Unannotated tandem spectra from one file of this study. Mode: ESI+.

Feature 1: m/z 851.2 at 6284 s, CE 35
strong (>30%): 833.8
medium (5-30%): 551.5 567.1 605.4 619.8 629.8 667.4 684.4 718.5 719.6 721.7 724.6 728.5 730.7 737.8 741.0 761.4 762.5 765.5 766.6 775.5 779.3 806.8 809.0 832.5 834.7 837.0 837.7

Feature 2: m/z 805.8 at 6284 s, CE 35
strong (>30%): 474.2 693.3 715.7 732.5 788.4 790.8
medium (5-30%): 373.3 423.5 469.0 526.5 560.3 568.3 593.1 611.7 620.7 675.4 676.1 681.5 692.4 695.6 712.8 724.2 740.5 742.5 748.7 787.4 792.4 794.4

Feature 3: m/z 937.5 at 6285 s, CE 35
strong (>30%): 920.2
medium (5-30%): 921.3

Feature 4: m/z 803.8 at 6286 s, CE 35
strong (>30%): 786.4 788.8
weak (<5%): 790.3 791.4

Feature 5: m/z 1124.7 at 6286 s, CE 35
strong (>30%): 812.6 865.1 865.9 927.3 932.7 967.4 972.7 978.3 979.1 980.1 1045.7 1053.8 1054.9 1060.3 1106.6
medium (5-30%): 664.3 867.4 878.5 954.2 966.3 974.7 980.9 991.6 1006.0 1037.6 1047.7 1061.6 1104.3

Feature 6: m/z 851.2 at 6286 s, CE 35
strong (>30%): 672.4 675.5 832.6 833.6 834.5 835.6
medium (5-30%): 552.5 582.0 615.1 619.6 624.0 649.4 658.3 664.5 716.1 718.7 721.3 723.4 724.4 732.8 765.2 776.7 779.6 785.0 789.6 806.8 807.8 840.0

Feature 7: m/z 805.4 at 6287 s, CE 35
strong (>30%): 594.6 676.1 787.8 790.1 790.9
medium (5-30%): 304.2 413.4 447.5 468.6 483.2 496.4 525.2 554.4 612.5 621.2 633.7 640.5 677.4 678.7 686.9 688.2 690.0 692.8 698.0 727.5 746.1 763.7 788.7

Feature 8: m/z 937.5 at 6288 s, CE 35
strong (>30%): 920.1

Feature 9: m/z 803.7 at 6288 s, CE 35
strong (>30%): 786.4 788.7
medium (5-30%): 790.1
weak (<5%): 790.8

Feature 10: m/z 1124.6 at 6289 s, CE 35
strong (>30%): 779.5 865.5 954.5 978.3 980.1 1012.7 1054.4 1106.0 1108.2 1109.0 1111.6
medium (5-30%): 867.4 878.6 896.2 924.4 952.0 953.2 966.6 979.1 1037.8 1040.4 1041.1 1046.6 1050.8 1055.2 1056.6 1105.2 1112.2

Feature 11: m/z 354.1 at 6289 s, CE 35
strong (>30%): 282.3 295.8 310.1 310.9 313.0 327.0 329.7 330.9 335.3 336.1 348.8 354.0
medium (5-30%): 226.1 235.7 236.8 265.8 277.8 283.4 294.3 296.8 312.0 325.8 328.3 337.1 341.9 342.9 344.7 347.5

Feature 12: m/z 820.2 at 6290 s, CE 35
strong (>30%): 574.9 601.9 625.1 650.3 657.2 659.6 665.6 671.2 695.1 706.8 715.0 735.9 742.0 747.4 748.4 801.3 804.2 806.2 808.3 809.2
medium (5-30%): 672.1 703.3 708.0 729.9 749.8 756.3 758.7 805.2

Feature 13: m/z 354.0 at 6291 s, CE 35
strong (>30%): 209.1 211.2 282.0 283.2 296.1 297.0 300.6 310.3 311.0 312.0 330.9 333.2 335.1 336.0 337.1 349.6 353.8
medium (5-30%): 264.1 279.2 290.2 298.2 304.6 312.8 325.7 334.2 343.2 344.5 348.7

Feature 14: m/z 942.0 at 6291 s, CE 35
strong (>30%): 923.9
medium (5-30%): 617.1 655.2 794.3 803.6 816.9 822.2 826.7 827.4 828.4 868.1 870.5 880.7 898.0 898.8 924.6 925.5 928.1 930.3 942.1
weak (<5%): 513.5 614.3 631.7 653.7 695.6 698.4 765.7 810.0

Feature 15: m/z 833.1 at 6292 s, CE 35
strong (>30%): 814.6 815.6
medium (5-30%): 422.9 449.7 508.8 621.4 622.5 640.1 661.3 673.3 699.4 701.6 704.9 713.8 716.4 717.4 720.9 753.9 762.7 768.5 771.0 774.9 812.9 816.5 818.0 824.0 824.9 826.8

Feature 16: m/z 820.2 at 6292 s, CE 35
strong (>30%): 659.9 671.3 748.1 748.8 804.6 809.2
medium (5-30%): 601.4 602.3 618.9 633.9 644.7 651.8 656.8 657.7 658.8 665.3 666.1 688.4 694.9 705.4 707.8 714.9 735.8 801.8 805.7 806.5 807.4 810.2

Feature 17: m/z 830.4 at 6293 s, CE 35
strong (>30%): 810.5 812.4 815.0 817.8 819.6
medium (5-30%): 447.8 560.2 598.7 611.0 618.5 638.8 640.5 643.3 652.8 661.1 694.4 700.0 703.7 714.9 722.2 758.5 764.6 766.5 768.1 811.7 813.9 816.8 818.5

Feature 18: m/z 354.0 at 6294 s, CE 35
strong (>30%): 283.2 286.8 294.2 295.9 296.9 298.0 312.1 313.0 325.8 327.8 329.6 335.4 336.2 337.1 345.0 347.0 354.0
medium (5-30%): 173.1 261.3 263.8 266.1 293.0 314.8 317.3 331.0 338.9 342.0 352.2

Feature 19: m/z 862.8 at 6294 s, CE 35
strong (>30%): 354.7 534.5 633.5 660.9 748.1 749.7 820.6 844.3 845.0 847.8
medium (5-30%): 321.0 400.4 420.2 518.5 598.5 601.5 625.7 647.3 648.3 652.7 677.2 708.4 718.9 777.8 786.5 791.6 798.7 817.7

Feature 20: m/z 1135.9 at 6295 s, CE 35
strong (>30%): 812.6 813.5 865.5 905.4 918.2 927.5 932.5 933.9 942.9 979.9 1019.3 1024.7 1045.8 1051.0 1052.5 1055.0 1062.3 1066.0 1071.2 1072.1 1072.9 1073.6 1116.1 1117.8 1119.8 1121.2 1123.1
medium (5-30%): 779.3

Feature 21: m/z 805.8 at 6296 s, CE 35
strong (>30%): 787.9 790.6
medium (5-30%): 262.9 357.2 458.7 469.1 477.2 538.1 547.3 591.2 594.1 594.8 597.9 618.9 652.4 673.7 674.9 695.3 696.7 719.0 728.3 729.0 761.1 785.6 788.8 791.4 796.7 797.6

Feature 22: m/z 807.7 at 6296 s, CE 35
strong (>30%): 791.9 792.6
medium (5-30%): 789.5 790.3 793.4
weak (<5%): 737.5 745.6 764.4 794.2 796.2 798.9

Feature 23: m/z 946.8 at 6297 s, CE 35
strong (>30%): 928.8
medium (5-30%): 933.0
weak (<5%): 929.6 930.8 931.7

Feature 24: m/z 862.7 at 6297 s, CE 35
strong (>30%): 453.8 622.2 657.6 671.7 745.4 785.7 803.6 842.9 843.6 844.6 845.5 847.2
medium (5-30%): 387.9 446.4 449.5 474.5 546.5 595.0 633.0 660.7 674.6 708.6 722.5 733.4 761.3 787.6 799.7 848.3

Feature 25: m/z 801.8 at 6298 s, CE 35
strong (>30%): 783.9 786.3
medium (5-30%): 784.7 787.2 788.0
weak (<5%): 560.9 727.7 791.3

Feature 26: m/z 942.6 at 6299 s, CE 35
strong (>30%): 924.7
medium (5-30%): 924.1 925.6 926.6 927.4 928.6 930.5
weak (<5%): 860.4 910.8

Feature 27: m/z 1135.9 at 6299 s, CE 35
strong (>30%): 812.7 813.7 914.1 927.2 943.2 948.1 951.9 978.3 979.1 979.8 985.5 991.7 1009.0 1024.4 1045.4 1047.8 1065.7 1066.7 1071.0 1071.9 1072.7 1073.4 1116.1 1117.9 1119.1 1119.9 1121.0 1123.3

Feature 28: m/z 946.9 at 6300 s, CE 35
strong (>30%): 929.0
medium (5-30%): 928.4
weak (<5%): 931.3

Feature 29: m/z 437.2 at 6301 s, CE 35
strong (>30%): 303.1
medium (5-30%): 224.0 224.9 241.9 243.0 262.1 263.1 287.9 304.0 305.1 377.3 407.7 408.7
weak (<5%): 212.1 213.1 229.0 260.8 274.9 289.1 330.1 419.3

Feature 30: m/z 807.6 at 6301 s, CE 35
strong (>30%): 791.9
medium (5-30%): 789.3 792.5
weak (<5%): 790.4 794.4 795.3

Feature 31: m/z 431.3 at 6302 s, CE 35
strong (>30%): 343.0 360.7
medium (5-30%): 227.2 287.9 315.0 318.8 320.9 337.8 338.7 341.0 345.0 358.1 358.9 359.8 363.6 372.7 375.2 376.9 386.8 387.5 391.2 399.0 405.1 413.2 414.0 415.3 416.7 429.2

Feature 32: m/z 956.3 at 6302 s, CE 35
strong (>30%): 938.3
medium (5-30%): 675.7 797.6 873.3 939.5 941.2 943.2 944.5
weak (<5%): 748.1 813.4 886.4 894.8 895.5 936.3 942.4 945.4

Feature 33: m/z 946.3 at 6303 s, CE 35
strong (>30%): 928.6
weak (<5%): 929.3 930.1 931.2 932.3

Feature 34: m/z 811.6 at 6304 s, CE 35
strong (>30%): 796.2
medium (5-30%): 793.5
weak (<5%): 794.4

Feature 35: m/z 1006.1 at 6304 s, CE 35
strong (>30%): 777.4 923.7 936.4 937.4 938.0 944.4 988.5 994.5
medium (5-30%): 515.6 533.0 542.9 551.2 572.4 587.4 649.4 734.0 734.8 780.1 813.2 845.8 850.0 851.3 881.4 920.7 927.5 929.7 992.7 993.4

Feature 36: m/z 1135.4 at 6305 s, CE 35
strong (>30%): 978.0 1057.2 1070.2 1072.3 1073.2 1116.2 1119.1 1119.8 1121.0 1122.7
medium (5-30%): 812.5 865.5 922.4 927.8 932.2 948.3 972.4 1006.3 1018.8 1045.4 1048.6 1051.1 1059.8 1061.3 1067.5 1117.6 1122.0 1123.4

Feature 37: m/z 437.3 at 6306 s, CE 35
strong (>30%): 303.2
medium (5-30%): 225.0 243.0 263.1 304.1 305.3 377.2
weak (<5%): 229.1 242.1 273.1 287.9 289.0 408.4 419.3

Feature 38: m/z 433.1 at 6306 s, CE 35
strong (>30%): 415.2 416.2
medium (5-30%): 284.0 321.0 322.8 361.5 365.8 421.3 433.0
weak (<5%): 285.1 313.1 345.2 360.7 362.6 373.4 388.5 392.1 409.6

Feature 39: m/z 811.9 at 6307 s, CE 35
strong (>30%): 796.4
medium (5-30%): 793.5 794.2

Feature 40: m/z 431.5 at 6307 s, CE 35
strong (>30%): 343.1 359.9 360.7 413.2
medium (5-30%): 208.9 284.1 311.1 319.0 321.0 341.1 342.2 358.6 361.8 363.3 364.3 375.4 386.3 414.2
weak (<5%): 271.1 277.1 346.5 351.7 357.0 371.0 376.5 387.9 405.7 408.2

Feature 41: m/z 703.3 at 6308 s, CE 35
strong (>30%): 546.2 561.0 592.4 639.8 643.8 683.0 684.8 686.1 686.9 688.6 691.2 692.1 693.8 694.5
medium (5-30%): 284.2 466.4 476.7 537.9 575.6 590.6 618.2 619.3 626.9 628.8 629.4 640.6 675.2 700.1

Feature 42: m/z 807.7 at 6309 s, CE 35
strong (>30%): 792.3
medium (5-30%): 790.0
weak (<5%): 791.4 794.3

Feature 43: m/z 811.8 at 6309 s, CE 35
strong (>30%): 796.3
medium (5-30%): 794.0

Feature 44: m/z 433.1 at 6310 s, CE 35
strong (>30%): 415.1 416.2
medium (5-30%): 285.0 321.0 322.9 362.0
weak (<5%): 360.9 371.2 432.8

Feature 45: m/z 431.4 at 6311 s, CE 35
strong (>30%): 360.7
medium (5-30%): 262.2 311.1 318.9 321.0 322.3 341.1 342.5 343.1 343.9 358.4 359.3 363.8 375.1 386.7 388.2 405.0 413.3 414.2 416.8 419.5 422.1 431.5
weak (<5%): 250.2 297.5 356.1 361.8 387.6

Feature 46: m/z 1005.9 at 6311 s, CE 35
strong (>30%): 628.3 777.8 939.6 955.2 961.5 988.6 990.4 991.6
medium (5-30%): 396.5 578.5 664.6 760.6 776.7 781.1 807.1 828.5 879.4 884.9 929.4 989.3

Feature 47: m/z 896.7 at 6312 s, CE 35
strong (>30%): 605.6 766.9 807.7 809.6 813.7 816.5 825.0 877.7 879.3 880.9 883.4
medium (5-30%): 361.4 604.9 622.7 690.5 694.6 735.4 739.4 759.9 764.6 780.6 806.1 814.9 832.0 832.6 834.7 870.1 878.5

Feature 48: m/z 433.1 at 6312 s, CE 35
strong (>30%): 416.3
medium (5-30%): 215.1 284.1 285.0 319.1 321.0 323.0 342.9 344.7 362.5 364.1 365.5 370.0 375.1 377.3 388.2 389.2 390.0 391.3 407.7 415.0 422.1 424.2
weak (<5%): 209.1 306.2 317.8 358.5 386.4

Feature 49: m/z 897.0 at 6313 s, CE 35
strong (>30%): 784.7 810.1 817.8 833.3 837.1 879.7 882.9
medium (5-30%): 357.7 403.4 456.4 564.1 589.2 602.3 634.2 656.3 697.5 730.5 748.8 757.5 808.7 824.6 826.0 852.7 853.9 879.0 880.5 885.5 892.4

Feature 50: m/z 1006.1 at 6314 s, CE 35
strong (>30%): 625.7 784.5 941.5 962.3 990.2 992.0
medium (5-30%): 479.2 586.6 594.6 596.5 663.5 742.1 803.6 808.5 845.4 858.6 860.4 874.4 887.0 895.7 913.6 916.3 922.5 936.7 944.4 946.7 961.5 987.3

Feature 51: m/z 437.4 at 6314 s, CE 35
strong (>30%): 303.1
medium (5-30%): 304.1 377.3
weak (<5%): 225.0 229.0 242.9 263.0 419.2
